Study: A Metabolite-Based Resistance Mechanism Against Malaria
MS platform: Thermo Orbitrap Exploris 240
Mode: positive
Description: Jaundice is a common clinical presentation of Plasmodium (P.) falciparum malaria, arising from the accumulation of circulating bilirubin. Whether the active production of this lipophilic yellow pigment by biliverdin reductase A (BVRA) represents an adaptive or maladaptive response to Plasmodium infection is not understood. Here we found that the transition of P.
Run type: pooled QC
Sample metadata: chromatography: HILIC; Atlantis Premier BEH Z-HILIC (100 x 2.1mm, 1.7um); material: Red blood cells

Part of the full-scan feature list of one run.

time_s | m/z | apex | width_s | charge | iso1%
92 | 341.2429 | 1.1e5 | 7 | - | -
92 | 68.6873 | 8.5e4 | 17 | - | -
92 | 68.2427 | 8.3e4 | 17 | - | -
93 | 76.0391 | 4.9e5 | 17 | - | -
93 | 660.1656 | 1.9e5 | 12 | - | -
93 | 648.1657 | 1.3e5 | 5 | - | -
93 | 286.2008 | 1.2e5 | 6 | - | -
93 | 70.0650 | 1.1e5 | 10 | - | -
93 | 154.0450 | 8.8e4 | 6 | - | -
93 | 633.1777 | 8.5e4 | 6 | - | -
93 | 115.0863 | 8.4e4 | 28 | - | -
93 | 664.1596 | 7.4e4 | 17 | - | -
93 | 631.1617 | 7.1e4 | 10 | - | -
93 | 722.1650 | 6.8e4 | 6 | - | -
93 | 632.1694 | 6.1e4 | 8 | - | -
93 | 705.1617 | 5.7e4 | 8 | - | -
94 | 175.0863 | 5.1e5 | 3 | - | -
94 | 173.0782 | 3.7e5 | 3 | - | -
94 | 77.1326 | 3.4e5 | 6 | - | -
94 | 120.0476 | 3.4e5 | 5 | - | -
94 | 124.0584 | 3.0e5 | 6 | - | -
94 | 139.1227 | 2.7e5 | 4 | - | -
94 | 301.9571 | 2.7e5 | 4 | - | -
94 | 189.0521 | 2.5e5 | 3 | - | -
94 | 379.1494 | 1.5e5 | 4 | - | -
94 | 697.1888 | 1.5e5 | 6 | - | -
94 | 219.9721 | 1.2e5 | 11 | - | -
94 | 166.0859 | 9.2e4 | 6 | - | -
94 | 316.2113 | 8.2e4 | 7 | - | -
94 | 77.2441 | 6.9e4 | 7 | - | -
94 | 407.1444 | 6.3e4 | 5 | - | -
94 | 96.0442 | 5.1e4 | 5 | - | -
95 | 522.3543 | 4.0e5 | 4 | 1 | 20
95 | 260.1852 | 2.6e5 | 5 | - | -
95 | 482.3595 | 1.7e5 | 3 | - | -
95 | 530.4023 | 1.5e5 | 4 | - | -
95 | 480.3439 | 1.4e5 | 4 | - | -
95 | 128.1431 | 1.2e5 | 7 | - | -
95 | 122.0962 | 1.2e5 | 198 | - | -
95 | 510.3544 | 1.1e5 | 4 | - | -
95 | 62.0183 | 1.1e5 | 6 | - | -
95 | 738.1795 | 8.2e4 | 5 | - | -
95 | 616.1235 | 7.6e4 | 7 | - | -
95 | 703.5730 | 7.1e4 | 7 | - | -
95 | 468.3436 | 7.0e4 | 5 | - | -
95 | 222.9705 | 6.7e4 | 8 | - | -
95 | 698.1421 | 6.4e4 | 12 | - | -
96 | 178.1223 | 3.7e5 | 3 | - | -
96 | 616.1494 | 3.0e5 | 17 | - | -
96 | 184.1692 | 2.3e5 | 3 | - | -
96 | 487.3516 | 1.8e5 | 5 | - | -
96 | 720.2336 | 8.9e4 | 18 | - | -
96 | 675.2118 | 8.5e4 | 19 | 1 | 63
96 | 702.1382 | 6.4e4 | 18 | - | -
96 | 692.1055 | 5.8e4 | 11 | - | -
97 | 168.0651 | 3.0e5 | 4 | - | -
97 | 94.0319 | 5.6e4 | 12 | - | -
98 | 616.1424 | 3.4e5 | 18 | 1 | 29
98 | 616.2088 | 3.3e5 | 17 | 1 | 27
98 | 184.9852 | 2.6e5 | 33 | - | -
98 | 146.1537 | 1.8e5 | 5 | - | -
98 | 706.2185 | 1.6e5 | 8 | - | -
98 | 194.1172 | 1.5e5 | 6 | - | -
98 | 293.1492 | 1.3e5 | 5 | - | -
98 | 674.1338 | 1.3e5 | 35 | 1 | 34
98 | 186.9806 | 1.2e5 | 68 | - | -
98 | 653.1400 | 9.9e4 | 20 | - | -
98 | 682.1674 | 8.9e4 | 19 | - | -
98 | 660.2124 | 8.1e4 | 17 | 1 | 68
98 | 146.1174 | 7.8e4 | 5 | - | -
98 | 570.4564 | 7.0e4 | 73 | - | -
98 | 84.0441 | 5.5e4 | 27 | - | -
98 | 614.4824 | 5.1e4 | 28 | - | -
98 | 758.2197 | 5.1e4 | 7 | - | -
98 | 346.2218 | 5.1e4 | 6 | - | -
99 | 61.0476 | 1.8e5 | 15 | - | -
99 | 652.1479 | 9.9e4 | 47 | - | -
99 | 334.2218 | 8.9e4 | 5 | - | -
99 | 420.3313 | 5.9e4 | 28 | - | -
100 | 217.1543 | 5.7e4 | 4 | - | -
101 | 150.0546 | 3.7e5 | 4 | - | -
101 | 102.1275 | 2.7e5 | 9 | - | -
101 | 194.1171 | 1.5e5 | 6 | - | -
101 | 121.0394 | 9.4e4 | 4 | - | -
101 | 183.0760 | 7.7e4 | 6 | - | -
102 | 87.0914 | 5.2e5 | 4 | - | -
102 | 111.0914 | 3.9e5 | 4 | - | -
102 | 110.0710 | 3.4e5 | 4 | - | -
102 | 101.0707 | 3.0e5 | 7 | - | -
102 | 103.0863 | 1.9e5 | 6 | - | -
102 | 129.0656 | 1.4e5 | 4 | - | -
102 | 70.0650 | 1.4e5 | 4 | - | -
102 | 690.1083 | 1.1e5 | 43 | 1 | 51
102 | 232.1539 | 1.0e5 | 12 | - | -
102 | 87.0551 | 9.8e4 | 4 | - | -
102 | 140.0816 | 9.1e4 | 4 | - | -
102 | 223.1073 | 8.1e4 | 3 | - | -
102 | 122.0710 | 8.1e4 | 5 | - | -
102 | 99.0914 | 7.3e4 | 5 | - | -
102 | 113.0707 | 7.0e4 | 5 | - | -
102 | 384.2950 | 6.5e4 | 249 | - | -
102 | 302.2070 | 6.1e4 | 6 | - | -
102 | 188.1641 | 5.2e4 | 6 | - | -
102 | 163.0420 | 2.9e5 | 5 | - | -
102 | 132.1017 | 2.4e5 | 61 | 1 | 10
102 | 185.9830 | 1.6e5 | 19 | - | -
102 | 321.0622 | 1.2e5 | 4 | - | -
102 | 337.0361 | 9.3e4 | 5 | - | -
102 | 616.2267 | 5.7e4 | 8 | - | -
102 | 343.1175 | 5.4e4 | 3 | - | -
103 | 651.1442 | 2.4e5 | 48 | - | -
103 | 402.2326 | 5.9e4 | 9 | - | -
104 | 835.2853 | 1.7e5 | 7 | 1 | 56
107 | 88.1119 | 5.9e4 | 7 | - | -
108 | 76.0391 | 3.1e5 | 5 | - | -
109 | 168.0702 | 7.3e4 | 14 | - | -
109 | 781.2384 | 5.2e4 | 11 | 1 | 38
110 | 171.1489 | 3.1e5 | 34 | - | -
110 | 616.2087 | 1.7e5 | 23 | - | -
110 | 200.0914 | 5.4e4 | 9 | - | -
111 | 118.1224 | 9.7e4 | 6 | - | -
111 | 358.2065 | 9.6e4 | 10 | 1 | 24
112 | 293.1491 | 1.6e5 | 6 | 1 | 16
112 | 190.0471 | 7.0e4 | 13 | - | -
113 | 180.0807 | 3.0e5 | 5 | 1 | 10
113 | 130.1588 | 2.7e5 | 19 | - | -
113 | 212.0721 | 1.6e5 | 14 | - | -
114 | 195.1224 | 3.7e5 | 60 | - | -
114 | 124.0866 | 3.0e5 | 6 | - | -
114 | 194.1171 | 1.5e5 | 13 | - | -
114 | 184.0964 | 1.1e5 | 10 | - | -
114 | 168.0697 | 8.8e4 | 10 | - | -
114 | 99.0550 | 8.2e4 | 6 | - | -
116 | 113.0707 | 1.1e5 | 6 | - | -
116 | 87.0914 | 4.3e5 | 5 | - | -
116 | 131.0812 | 4.2e5 | 4 | - | -
116 | 101.0707 | 3.9e5 | 5 | - | -
116 | 76.0391 | 3.2e5 | 8 | - | -
116 | 126.1023 | 2.6e5 | 5 | - | -
116 | 110.0710 | 2.1e5 | 6 | - | -
116 | 81.0445 | 1.8e5 | 7 | - | -
116 | 86.0791 | 1.8e5 | 6 | - | -
116 | 61.0476 | 1.8e5 | 17 | - | -
116 | 103.0863 | 1.5e5 | 6 | - | -
116 | 129.0656 | 1.4e5 | 6 | - | -
116 | 140.0816 | 1.3e5 | 6 | - | -
116 | 122.0710 | 8.4e4 | 5 | - | -
116 | 87.0550 | 7.5e4 | 5 | - | -
116 | 159.0471 | 5.7e4 | 10 | - | -
116 | 68.4635 | 5.2e4 | 28 | - | -
117 | 230.0953 | 6.5e4 | 8 | - | -
120 | 258.1695 | 3.2e5 | 7 | 1 | 15
120 | 184.9852 | 2.2e5 | 59 | - | -
121 | 266.1382 | 1.2e5 | 9 | - | -
122 | 314.1804 | 1.3e5 | 13 | 1 | 16
122 | 160.1077 | 8.5e4 | 7 | - | -
124 | 194.1171 | 1.5e5 | 9 | - | -
125 | 85.0758 | 3.5e5 | 5 | - | -
125 | 98.0710 | 2.6e5 | 7 | - | -
126 | 76.0391 | 3.1e5 | 18 | - | -
126 | 90.0547 | 1.7e5 | 7 | - | -
126 | 244.1539 | 1.5e5 | 12 | 1 | 14
126 | 353.0472 | 8.8e4 | 7 | 1 | 21
127 | 81.0168 | 3.4e5 | 26 | - | -
127 | 131.0812 | 1.5e5 | 5 | - | -
127 | 124.0866 | 1.3e5 | 6 | - | -
127 | 87.0914 | 7.3e4 | 5 | - | -
127 | 86.0791 | 6.9e4 | 5 | - | -
128 | 171.1489 | 2.8e5 | 13 | - | -
128 | 97.0758 | 2.0e5 | 16 | 1 | 6
128 | 692.1842 | 1.1e5 | 5 | - | -
128 | 81.0445 | 7.5e4 | 7 | - | -
128 | 267.1449 | 5.6e4 | 11 | - | -
129 | 130.0860 | 1.2e5 | 11 | - | -
129 | 100.1118 | 9.8e4 | 97 | - | -
130 | 135.1028 | 5.1e4 | 9 | - | -
134 | 98.0711 | 3.9e5 | 4 | - | -
134 | 124.0867 | 2.4e5 | 5 | - | -
134 | 131.0813 | 1.7e5 | 4 | - | -
134 | 110.0711 | 1.4e5 | 4 | - | -
134 | 81.0445 | 1.0e5 | 6 | - | -
134 | 103.0864 | 7.3e4 | 4 | - | -
134 | 375.3211 | 6.4e4 | 44 | - | -
134 | 270.1543 | 5.6e4 | 17 | - | -
135 | 172.1329 | 1.6e5 | 6 | - | -
135 | 120.0653 | 8.4e4 | 9 | - | -
135 | 253.1278 | 5.7e4 | 14 | - | -
135 | 79.0225 | 5.5e4 | 7 | - | -
135 | 246.0968 | 5.1e4 | 8 | - | -
137 | 152.0703 | 2.0e5 | 17 | - | -
137 | 79.0201 | 1.4e5 | 5 | - | -
137 | 275.1097 | 7.8e4 | 15 | - | -
138 | 194.1171 | 1.4e5 | 4 | - | -
140 | 136.0615 | 4.7e5 | 10 | 1 | 6
140 | 347.1231 | 1.5e5 | 13 | 1 | 22
140 | 281.1047 | 9.0e4 | 12 | 1 | 16
140 | 298.1855 | 5.9e4 | 19 | - | -
141 | 377.1449 | 1.0e5 | 11 | 1 | 19
142 | 171.1489 | 2.5e5 | 16 | - | -
142 | 98.0710 | 2.2e5 | 4 | - | -
